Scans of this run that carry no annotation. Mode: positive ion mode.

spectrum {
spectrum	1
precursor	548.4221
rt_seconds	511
548.422|100; 539.911|73; 337.103|49; 540.418|38; 173.153|36; 540.913|31; 269.715|29; 295.225|16;
298.746|15; 231.184|14
}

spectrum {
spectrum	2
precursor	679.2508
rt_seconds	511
365.135|100; 337.103|42; 366.138|30; 338.106|16
}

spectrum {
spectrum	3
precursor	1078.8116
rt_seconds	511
1078.824|100; 173.156|24; 365.136|12; 735.500|12; 345.205|10; 381.142|10; 207.101|10; 339.316|10;
467.289|10; 856.574|9
}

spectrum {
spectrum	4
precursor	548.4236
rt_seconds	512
539.912|100; 548.425|97; 540.413|61; 337.100|57; 542.890|46; 540.921|24; 542.383|23; 173.153|21;
299.243|20; 298.741|19
}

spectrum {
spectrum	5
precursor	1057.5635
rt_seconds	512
1057.571|100; 681.369|16; 736.426|16; 745.340|16; 173.153|12; 535.322|10; 423.191|9; 1055.626|9;
936.514|8; 1053.616|8
}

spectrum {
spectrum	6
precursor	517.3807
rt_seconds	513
517.388|100; 515.364|13; 264.128|11; 428.755|10; 105.033|9; 196.146|9; 243.158|9; 279.200|9;
281.133|9; 178.096|9
}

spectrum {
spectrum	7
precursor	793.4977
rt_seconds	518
365.134|100; 366.138|34; 309.273|19; 791.657|13; 790.598|10; 337.100|9; 310.283|9; 402.199|8;
479.274|8; 592.291|8
}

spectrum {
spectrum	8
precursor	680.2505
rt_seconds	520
365.135|100; 337.103|46; 366.137|28; 677.459|5; 338.106|5
}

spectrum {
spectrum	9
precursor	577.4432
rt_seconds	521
577.447|100; 337.102|97; 568.932|74; 261.108|44; 338.110|42; 365.136|39; 569.436|34; 571.405|25;
173.153|20; 366.139|15
}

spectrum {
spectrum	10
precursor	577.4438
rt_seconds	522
577.448|100; 337.104|32; 568.936|31; 569.435|26; 173.152|19; 365.134|19; 261.113|15; 571.411|11;
231.197|10; 338.108|10
}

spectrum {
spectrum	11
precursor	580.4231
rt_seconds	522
580.428|100; 577.950|77; 577.448|55; 568.933|38; 571.413|37; 569.434|35; 578.451|29; 173.152|28;
267.157|24; 115.109|17
}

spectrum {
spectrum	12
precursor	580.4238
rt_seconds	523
580.423|100; 577.947|86; 578.446|52; 577.446|49; 569.434|43; 568.931|40; 571.414|30; 569.934|27;
173.152|23; 231.193|17
}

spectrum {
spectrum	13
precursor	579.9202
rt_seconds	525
579.924|100; 577.448|56; 577.947|42; 569.436|21; 568.928|20; 231.197|18; 173.154|15; 571.907|12;
337.107|11; 267.157|9
}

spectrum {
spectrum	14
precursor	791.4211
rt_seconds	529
337.105|100; 338.109|20; 365.135|19; 366.136|19; 309.277|18; 353.076|11; 335.166|8; 785.035|8;
789.574|7; 789.470|7
}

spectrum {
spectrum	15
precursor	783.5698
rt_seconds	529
780.596|100; 365.135|82; 781.598|63; 781.093|54; 783.573|35; 173.154|34; 366.140|19; 768.579|16;
337.100|13; 115.111|13
}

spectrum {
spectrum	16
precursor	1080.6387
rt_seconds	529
1080.653|100; 111.043|51; 105.032|48; 183.106|48; 341.264|45; 177.085|37; 599.285|35; 383.209|33;
945.467|33; 342.275|31
}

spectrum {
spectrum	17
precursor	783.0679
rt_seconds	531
365.134|100; 780.591|85; 783.073|85; 781.096|69; 366.140|28; 117.090|20; 115.111|12; 173.153|9;
337.102|9; 455.325|8
}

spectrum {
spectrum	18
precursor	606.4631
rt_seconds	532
606.467|100; 365.134|82; 366.136|24; 598.459|23; 267.155|22; 261.107|20; 597.957|20; 231.194|15;
173.153|12; 598.958|12
}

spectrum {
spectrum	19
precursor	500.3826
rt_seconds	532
175.015|100; 315.169|47; 455.327|31; 316.179|18; 456.324|16; 193.023|14; 261.109|12; 141.121|9;
157.007|8; 235.055|8
}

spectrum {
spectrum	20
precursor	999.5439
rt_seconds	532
337.103|100; 338.107|27; 685.433|22; 686.439|12; 339.108|8; 687.437|8; 664.471|6; 648.000|5;
495.253|5; 176.072|4
}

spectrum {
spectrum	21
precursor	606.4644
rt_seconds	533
606.467|100; 365.133|37; 597.952|31; 598.453|17; 598.947|16; 366.138|14; 261.110|14; 600.435|10;
267.158|10; 173.152|9
}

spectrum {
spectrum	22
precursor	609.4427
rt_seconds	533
607.416|100; 606.467|59; 609.449|58; 606.972|53; 423.363|35; 598.460|34; 267.157|20; 173.154|19;
600.430|17; 231.195|17
}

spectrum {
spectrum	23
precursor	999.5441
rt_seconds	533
337.104|100; 685.430|22; 338.107|18; 686.438|10; 999.555|6; 339.108|4
}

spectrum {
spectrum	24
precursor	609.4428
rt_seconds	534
606.468|100; 609.447|96; 606.968|64; 607.471|45; 173.153|34; 607.412|29; 597.957|28; 269.722|13;
115.111|13; 267.156|13
}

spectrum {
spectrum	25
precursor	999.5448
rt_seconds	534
337.104|100; 338.107|22; 685.434|15; 686.437|8; 999.545|5
}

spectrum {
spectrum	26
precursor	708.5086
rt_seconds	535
365.135|100; 366.136|33; 708.513|17; 663.456|15; 439.203|13; 383.141|13; 327.081|9; 664.457|9;
496.274|6; 367.143|6
}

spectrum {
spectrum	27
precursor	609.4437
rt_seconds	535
606.466|100; 609.447|99; 606.968|89; 607.471|56; 173.154|29; 597.952|28; 598.456|23; 600.428|22;
598.950|18; 267.155|15
}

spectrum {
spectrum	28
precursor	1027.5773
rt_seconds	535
365.135|100; 366.139|34; 685.436|10; 686.438|5; 496.269|4
}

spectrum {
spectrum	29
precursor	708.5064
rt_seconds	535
365.135|100; 366.137|30; 708.511|21; 383.140|17; 439.200|15; 663.454|13; 495.265|10; 367.140|9;
664.457|8; 327.076|7
}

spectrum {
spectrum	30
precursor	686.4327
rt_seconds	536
686.436|100; 233.076|27; 267.158|20; 365.142|20; 665.449|17; 109.102|14; 666.463|13; 375.221|13;
154.074|12; 185.134|12
}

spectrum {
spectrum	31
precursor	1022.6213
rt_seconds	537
365.135|100; 495.264|25; 663.450|23; 439.205|12; 366.136|12; 664.460|10; 685.434|10; 551.324|8;
496.266|6; 163.077|4
}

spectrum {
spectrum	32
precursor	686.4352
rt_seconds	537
686.436|100; 665.466|20; 666.464|14; 440.204|13; 215.162|13; 233.078|12; 326.160|11; 214.157|10;
185.126|10; 684.529|10
}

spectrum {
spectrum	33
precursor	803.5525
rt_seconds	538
141.113|100; 551.343|27; 734.515|26; 495.266|26; 112.086|24; 800.611|18; 733.505|17; 801.551|15;
365.135|14; 461.928|13
}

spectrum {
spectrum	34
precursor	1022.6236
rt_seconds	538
365.135|100; 663.452|30; 495.263|22; 664.454|16; 439.204|16; 496.266|14; 551.325|12; 685.436|12;
366.137|9; 665.456|6
}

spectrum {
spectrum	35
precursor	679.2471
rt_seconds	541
365.135|100; 337.104|48; 663.454|44; 366.138|21; 664.459|19; 383.140|16; 439.201|14; 338.106|11;
327.075|5; 665.459|5
}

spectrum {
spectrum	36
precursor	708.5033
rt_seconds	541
365.135|100; 366.140|20; 708.511|16; 439.203|15; 495.266|10; 663.451|9; 327.078|6; 664.459|6;
383.139|5; 307.106|4
}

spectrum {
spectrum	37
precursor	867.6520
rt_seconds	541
867.653|100; 173.153|28; 117.091|26; 864.684|23; 865.685|22; 233.178|18; 865.623|17; 690.656|15;
175.132|15; 337.109|15
}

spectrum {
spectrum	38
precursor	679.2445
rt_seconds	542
365.134|100; 337.103|52; 663.451|22; 366.138|19; 439.202|11; 338.106|10; 664.455|9; 383.138|8;
327.078|6; 367.140|5
}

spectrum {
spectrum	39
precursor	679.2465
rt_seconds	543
365.135|100; 337.105|49; 366.137|29; 663.451|22; 338.105|15; 664.452|9; 439.199|7; 327.078|5;
261.110|4
}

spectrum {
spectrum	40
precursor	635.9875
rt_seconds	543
635.987|100; 365.132|32; 337.102|21; 626.978|19; 633.482|18; 627.467|17; 115.115|16; 117.094|16;
321.113|16; 325.191|15
}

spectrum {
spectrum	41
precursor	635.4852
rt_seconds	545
635.488|100; 626.976|12; 173.153|12; 629.457|8; 627.476|7; 117.094|6; 337.111|5; 630.492|5;
175.132|5; 157.124|4
}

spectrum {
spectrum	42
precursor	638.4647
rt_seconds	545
635.486|100; 635.987|96; 638.466|90; 636.487|37; 173.153|14; 626.974|13; 629.948|12; 627.473|12;
627.980|10; 231.197|9
}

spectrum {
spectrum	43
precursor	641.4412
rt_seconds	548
638.469|100; 637.969|87; 638.971|45; 641.444|40; 639.471|24; 365.138|15; 369.267|12; 366.141|10;
272.196|7; 173.152|7
}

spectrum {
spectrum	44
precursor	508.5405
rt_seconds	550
508.544|100; 256.263|11; 337.108|11; 349.280|6; 338.110|6; 383.019|6; 135.007|6; 175.005|6;
277.924|6; 339.111|6
}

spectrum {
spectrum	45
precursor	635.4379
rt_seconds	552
283.258|100; 233.179|96; 337.105|94; 173.153|92; 626.972|90; 633.489|78; 249.203|74; 175.132|72;
115.107|70; 347.280|70
}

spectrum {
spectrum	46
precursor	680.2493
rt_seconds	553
365.135|100; 337.104|49; 366.138|28; 338.107|12
}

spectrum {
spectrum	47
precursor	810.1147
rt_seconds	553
810.109|100; 173.154|48; 365.132|46; 283.263|41; 174.157|34; 115.112|32; 366.137|24; 289.239|23;
808.550|23; 299.264|22
}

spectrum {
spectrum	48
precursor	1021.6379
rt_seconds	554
1021.640|100; 895.511|15; 261.106|13; 1019.700|12; 1017.696|11; 1018.505|11; 695.397|10; 101.063|9;
566.967|9; 215.178|9
}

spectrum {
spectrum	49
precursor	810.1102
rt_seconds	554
810.120|100; 365.132|93; 283.261|47; 115.110|38; 173.155|32; 337.105|31; 284.265|26; 808.521|25;
366.141|24; 807.559|23
}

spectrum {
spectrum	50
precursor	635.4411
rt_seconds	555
635.449|100; 283.259|15; 173.155|11; 331.300|9; 633.435|8; 171.116|8; 284.260|8; 243.173|8;
433.357|7; 335.879|7
}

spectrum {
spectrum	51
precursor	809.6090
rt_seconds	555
809.612|100; 283.262|41; 173.152|15; 807.534|10; 231.197|10; 469.313|8; 115.107|8; 806.673|8;
337.091|8; 117.090|7
}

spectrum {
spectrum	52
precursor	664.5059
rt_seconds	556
664.510|100; 365.136|34; 337.110|21; 662.484|19; 173.159|18; 115.073|18; 655.997|14; 353.072|14;
661.521|13; 233.173|12
}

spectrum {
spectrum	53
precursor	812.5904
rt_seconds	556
810.111|100; 810.617|72; 809.610|67; 812.596|67; 365.136|41; 173.149|34; 117.089|21; 283.266|20;
337.102|19; 115.110|14
}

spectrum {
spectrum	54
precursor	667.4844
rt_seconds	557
664.507|100; 667.489|98; 665.013|74; 173.153|30; 665.509|30; 365.133|13; 115.112|12; 655.990|12;
117.088|12; 174.152|12
}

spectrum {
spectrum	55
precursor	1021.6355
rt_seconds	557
1021.644|100; 365.134|30; 895.518|16; 749.444|14; 1017.507|13; 663.451|12; 495.277|10; 886.691|10;
132.985|9; 509.318|9
}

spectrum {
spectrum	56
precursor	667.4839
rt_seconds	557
667.488|100; 664.508|88; 665.013|73; 665.515|38; 173.153|15; 656.995|12; 655.992|10; 658.476|10;
115.112|7; 656.500|6
}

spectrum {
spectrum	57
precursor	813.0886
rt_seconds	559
810.115|100; 809.614|91; 810.615|91; 813.097|59; 365.134|46; 173.151|37; 811.120|33; 283.262|30;
115.108|24; 231.201|22
}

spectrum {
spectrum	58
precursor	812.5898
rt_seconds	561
812.595|100; 809.615|98; 810.113|87; 810.620|54; 173.151|27; 283.262|17; 117.090|16; 365.131|14;
233.175|10; 337.105|8
}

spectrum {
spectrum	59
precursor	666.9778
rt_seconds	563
664.511|100; 666.986|92; 665.011|70; 655.993|16; 117.090|12; 656.495|12; 173.152|9; 365.132|8;
658.470|7; 658.967|7
}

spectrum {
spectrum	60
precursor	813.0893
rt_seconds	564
810.115|100; 809.613|98; 810.614|61; 813.092|58; 811.118|41; 365.135|30; 173.151|27; 115.110|25;
284.266|15; 117.090|10
}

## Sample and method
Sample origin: Homo sapiens
Instrument: maXis
Material: skin swab
Project: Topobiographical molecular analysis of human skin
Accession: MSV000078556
